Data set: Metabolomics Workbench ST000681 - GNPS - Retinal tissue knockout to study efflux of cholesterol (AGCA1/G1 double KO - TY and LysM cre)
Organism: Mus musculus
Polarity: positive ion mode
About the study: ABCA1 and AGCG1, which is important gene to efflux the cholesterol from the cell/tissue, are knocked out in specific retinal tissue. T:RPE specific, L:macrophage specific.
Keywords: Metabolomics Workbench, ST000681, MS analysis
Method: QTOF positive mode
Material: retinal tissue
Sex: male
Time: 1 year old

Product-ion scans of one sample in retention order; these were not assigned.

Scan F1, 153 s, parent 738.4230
strong (>30%): 637.303 659.283 682.358 738.415
medium (5-30%): 102.129 581.240 583.248 639.310
weak (<5%): 501.375 640.317

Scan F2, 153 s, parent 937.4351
strong (>30%): 301.140 637.303 659.286 738.414 937.437
medium (5-30%): 581.238 583.383 638.307 639.314 682.358

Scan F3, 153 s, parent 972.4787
strong (>30%): 637.302 654.329
medium (5-30%): 581.240 638.309 655.334 659.287 937.436 972.475
weak (<5%): 738.411

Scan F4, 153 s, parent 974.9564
strong (>30%): 637.305
medium (5-30%): 581.243 638.310 654.332 659.286 972.479 974.957
weak (<5%): 660.288 972.978

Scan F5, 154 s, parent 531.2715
strong (>30%): 119.087 531.275
medium (5-30%): 133.066 263.129 307.119 397.201 411.180 413.326
weak (<5%): 235.148 391.343

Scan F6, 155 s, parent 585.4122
strong (>30%): 531.274
medium (5-30%): 119.086 219.175 220.178 221.182 263.128 397.200 411.181

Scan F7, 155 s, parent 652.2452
strong (>30%): 219.175 220.178 531.272 585.393
medium (5-30%): 221.181 397.202 635.285

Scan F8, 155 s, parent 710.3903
strong (>30%): 531.274 635.292 710.391
medium (5-30%): 74.099 219.175 220.180 585.390 652.309 652.443
weak (<5%): 221.185

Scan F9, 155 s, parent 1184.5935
strong (>30%): 531.274 1184.600
medium (5-30%): 397.201 548.301 710.393
weak (<5%): 637.306

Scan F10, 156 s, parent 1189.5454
strong (>30%): 531.274 553.256 1184.597 1189.552
medium (5-30%): 548.301 637.306
weak (<5%): 397.201

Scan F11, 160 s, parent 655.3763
strong (>30%): 582.246 638.309
medium (5-30%): 393.087 525.181 526.185 581.244 637.307
weak (<5%): 337.025 639.331 639.965

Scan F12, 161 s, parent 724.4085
strong (>30%): 724.409
medium (5-30%): 88.114 695.358

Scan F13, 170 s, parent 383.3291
strong (>30%): 301.140 383.332
medium (5-30%): 317.116
weak (<5%): 59.062 133.101 157.099 292.987 317.169 317.182 365.325

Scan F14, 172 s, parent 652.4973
strong (>30%): 301.141 309.280 652.498
medium (5-30%): 579.289 635.472
weak (<5%): 576.333 579.372 635.282

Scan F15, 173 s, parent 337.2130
strong (>30%): 59.063
medium (5-30%): 329.192 337.213

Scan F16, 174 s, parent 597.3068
strong (>30%): 539.253 597.307
medium (5-30%): 59.063
weak (<5%): 159.080 175.015 231.079 455.134 483.191 539.392

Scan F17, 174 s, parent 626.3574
strong (>30%): 597.308 626.359
medium (5-30%): 88.114 539.255

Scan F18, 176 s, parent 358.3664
strong (>30%): 301.142
medium (5-30%): 149.022 358.370
weak (<5%): 341.101

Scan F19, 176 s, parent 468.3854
strong (>30%): 149.023 301.139 358.369 391.282 466.335 466.410
medium (5-30%): 239.150 341.098 391.319 449.362

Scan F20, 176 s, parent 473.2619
strong (>30%): 59.063 149.026 283.179 301.143 466.322 466.343 468.353 473.268
medium (5-30%): 358.370 391.285

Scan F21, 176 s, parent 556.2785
strong (>30%): 159.081 301.141 473.264 539.254
medium (5-30%): 358.365 391.294 466.322 468.391 483.204 556.272

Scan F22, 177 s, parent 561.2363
strong (>30%): 159.081 539.256
medium (5-30%): 175.016 301.146 466.416 473.265 556.280 556.425 556.457 561.234

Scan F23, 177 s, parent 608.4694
strong (>30%): 309.280 539.257 608.470
medium (5-30%): 159.081 301.140 473.262 556.278 556.441 561.235 591.447

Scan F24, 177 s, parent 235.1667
strong (>30%): 57.073 179.104 235.168
medium (5-30%): 123.044
weak (<5%): 57.083

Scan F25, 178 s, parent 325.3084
strong (>30%): 149.023 235.167
medium (5-30%): 88.116 179.105 205.086 309.167 313.131 313.151 313.191 313.249

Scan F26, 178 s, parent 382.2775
strong (>30%): 302.143 366.265 382.282
medium (5-30%): 59.052 149.026 235.175 309.227 313.129 343.176 343.375

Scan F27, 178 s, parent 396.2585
strong (>30%): 235.170 279.092 313.159 366.262 382.303
medium (5-30%): 101.062 159.105 302.140 313.253 396.260

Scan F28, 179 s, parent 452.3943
strong (>30%): 239.148 275.256 366.259 382.286 396.258 412.306 452.389
medium (5-30%): 133.085 395.283 415.212

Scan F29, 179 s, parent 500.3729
strong (>30%): 239.148 275.260 366.256 395.263 412.308 415.217 415.268 435.360 452.399 500.376

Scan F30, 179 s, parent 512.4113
strong (>30%): 133.088 275.257 327.200 366.260 382.307 395.261 412.297 500.369 500.398 512.408

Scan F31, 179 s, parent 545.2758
strong (>30%): 229.003 435.171 545.278
medium (5-30%): 165.034 183.041 379.103 500.371 512.421
weak (<5%): 412.310

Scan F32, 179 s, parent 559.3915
strong (>30%): 229.002 435.166 545.281
medium (5-30%): 165.034 183.041 379.106 512.414
weak (<5%): 59.064 500.380 545.407

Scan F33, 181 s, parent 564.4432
strong (>30%): 531.274 553.257
medium (5-30%): 309.278 564.445

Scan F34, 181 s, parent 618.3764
strong (>30%): 553.255 589.320
medium (5-30%): 88.112 301.143 309.280 531.278 564.441 569.231 569.396 618.374

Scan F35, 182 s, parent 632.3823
strong (>30%): 553.253 589.326 632.374
medium (5-30%): 301.141 531.273 564.453 569.231 569.397 618.363 618.395

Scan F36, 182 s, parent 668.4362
strong (>30%): 553.255 589.326 632.373
medium (5-30%): 59.063 301.138 531.273 545.283 569.230 618.377 668.434

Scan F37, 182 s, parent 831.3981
strong (>30%): 553.249 589.328 632.378
medium (5-30%): 301.142 531.279 569.224 618.363 668.439 668.472 831.404

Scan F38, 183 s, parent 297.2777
strong (>30%): 149.023 150.028
medium (5-30%): 121.030 175.149 193.157 205.085 206.089 228.142 228.200 280.166

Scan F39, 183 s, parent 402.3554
strong (>30%): 367.281
medium (5-30%): 381.295
weak (<5%): 269.248

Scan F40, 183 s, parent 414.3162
strong (>30%): 367.279 402.361
medium (5-30%): 269.246 275.260 381.297
weak (<5%): 174.151 317.119 347.298 397.358

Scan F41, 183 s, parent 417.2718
strong (>30%): 367.282 417.276
medium (5-30%): 269.250 275.260 347.292 381.294 402.308 402.356 402.376 414.272

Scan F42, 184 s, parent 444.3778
strong (>30%): 59.063 367.279 402.359 417.274
medium (5-30%): 275.254 381.276 381.298 381.337 414.273 444.375

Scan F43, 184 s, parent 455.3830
strong (>30%): 367.281 402.358 414.271 417.272
medium (5-30%): 59.064 275.256 347.300 381.299 444.278 444.377

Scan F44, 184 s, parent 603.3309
strong (>30%): 184.075 367.284 417.273 510.352
medium (5-30%): 402.369 414.271 455.324 493.411 510.384 510.442

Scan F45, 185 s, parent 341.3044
strong (>30%): 59.065 59.070 311.149 311.179 311.223 311.244 311.285 311.306 341.309
medium (5-30%): 324.309

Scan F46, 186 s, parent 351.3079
strong (>30%): 327.287 351.308
medium (5-30%): 253.253 271.261 345.300
weak (<5%): 341.096

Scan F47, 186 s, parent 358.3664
strong (>30%): 327.290 351.309
medium (5-30%): 253.251 341.091 345.298 358.367
weak (<5%): 271.260

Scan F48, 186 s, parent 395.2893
strong (>30%): 327.289 345.300
medium (5-30%): 253.252
weak (<5%): 271.263 362.325

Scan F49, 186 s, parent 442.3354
strong (>30%): 327.288 345.301
medium (5-30%): 253.251 271.265 425.307 442.332
weak (<5%): 362.325 395.277

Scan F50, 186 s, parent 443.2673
strong (>30%): 327.288 345.301 443.265
medium (5-30%): 253.252 327.218 341.237 345.233 359.248 362.331 383.247

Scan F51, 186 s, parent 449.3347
strong (>30%): 59.064 327.219 327.289 341.237 345.233 345.302 367.281 443.268
medium (5-30%): 383.245 449.329

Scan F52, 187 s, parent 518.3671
strong (>30%): 159.065 327.225 327.290 341.235 345.300 367.280 381.299 443.265 449.334 518.369

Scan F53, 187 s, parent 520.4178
strong (>30%): 159.064 309.279 327.218 327.292 345.299 367.283 381.305 443.261 449.330 518.370

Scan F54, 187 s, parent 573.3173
strong (>30%): 309.277 327.286 367.277 381.301 443.262 443.281 449.331 518.352 520.357 520.410

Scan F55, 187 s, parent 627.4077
strong (>30%): 59.062 309.280 327.220 327.290 367.281 381.301 443.268 518.362 520.362 573.405

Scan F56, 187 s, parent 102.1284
strong (>30%): 60.048 102.130
medium (5-30%): 60.085

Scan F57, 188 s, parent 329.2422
strong (>30%): 301.141 329.240
medium (5-30%): 149.023

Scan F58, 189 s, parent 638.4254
strong (>30%): 602.357
medium (5-30%): 219.176 597.400 638.425
weak (<5%): 59.064 384.189

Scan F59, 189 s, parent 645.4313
strong (>30%): 602.355
medium (5-30%): 219.173 301.140 597.401 638.311 638.429

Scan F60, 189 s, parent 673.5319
strong (>30%): 329.243 602.356 673.534
medium (5-30%): 301.140 367.282 389.266 597.399 638.428
